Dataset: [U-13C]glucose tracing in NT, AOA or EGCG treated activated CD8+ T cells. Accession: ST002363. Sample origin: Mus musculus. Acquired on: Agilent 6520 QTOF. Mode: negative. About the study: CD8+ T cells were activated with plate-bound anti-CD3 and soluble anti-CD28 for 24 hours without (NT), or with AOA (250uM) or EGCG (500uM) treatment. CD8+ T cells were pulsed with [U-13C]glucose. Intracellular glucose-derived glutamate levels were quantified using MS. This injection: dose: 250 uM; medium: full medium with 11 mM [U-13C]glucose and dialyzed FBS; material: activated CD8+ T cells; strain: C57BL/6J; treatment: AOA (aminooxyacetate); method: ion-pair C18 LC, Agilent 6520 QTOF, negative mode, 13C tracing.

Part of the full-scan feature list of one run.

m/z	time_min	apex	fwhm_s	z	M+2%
445.192	7.77	4.7e3	3	-	-
557.303	7.78	5.1e3	3	1	37
173.104	7.78	1.3e5	4	1	1
369.197	7.78	1.8e4	4	1	3
241.091	7.78	1.3e4	6	1	-
347.215	7.78	9.0e3	3	1	-
131.082	7.78	6.7e3	4	1	-
231.062	7.78	5.0e3	5	1	37
401.090	7.78	4.9e3	5	1	-
383.192	7.78	7.5e3	4	1	38
521.327	7.78	5.3e3	3	1	5
293.062	7.79	6.9e3	5	-	-
392.108	7.86	7.1e3	3	1	-
154.062	7.86	3.8e4	3	1	-
268.055	7.87	5.5e3	3	-	-
145.097	7.88	8.6e3	3	1	-
333.059	8.06	5.3e3	4	1	17
336.069	8.06	1.1e4	4	-	-
633.126	8.09	2.2e4	4	1	48
611.145	8.10	2.0e5	3	1	48
615.155	8.10	3.4e4	3	1	25
425.080	8.14	6.0e4	3	1	27
482.102	8.14	4.9e3	2	1	34
447.061	8.14	7.3e3	3	1	31
436.080	8.20	7.3e3	4	-	-
450.069	8.29	1.2e4	6	1	-
445.053	8.29	1.1e4	5	1	9
550.087	8.45	2.1e4	8	1	-
248.962	8.48	1.1e4	10	1	-
146.927	8.50	9.0e3	1	-	-
192.928	8.50	6.7e3	2	1	35
102.935	8.50	5.6e3	1	-	-
190.928	8.52	6.6e3	3	-	-
304.909	8.53	6.9e3	3	1	85
114.988	8.55	7.7e3	10	-	-
386.939	8.55	7.2e3	5	-	-
340.946	8.56	5.7e3	7	1	29
158.978	8.56	4.8e4	9	1	16
272.959	8.57	3.0e4	7	1	33
226.966	8.57	5.5e3	11	1	-
955.972	8.58	9.0e3	12	-	-
160.842	8.64	5.1e3	13	-	-
162.839	8.65	5.1e3	11	-	-
146.938	8.74	7.0e3	18	-	-
190.928	8.77	8.3e3	16	1	-
174.956	8.93	4.6e4	10	-	-
304.913	8.94	1.6e4	6	1	4
248.961	9.01	1.3e4	123	1	-
230.955	10.47	7.8e3	9	-	-
180.973	10.48	1.8e4	9	1	3
206.972	10.49	1.2e4	5	-	-
256.954	10.49	5.3e3	7	-	-
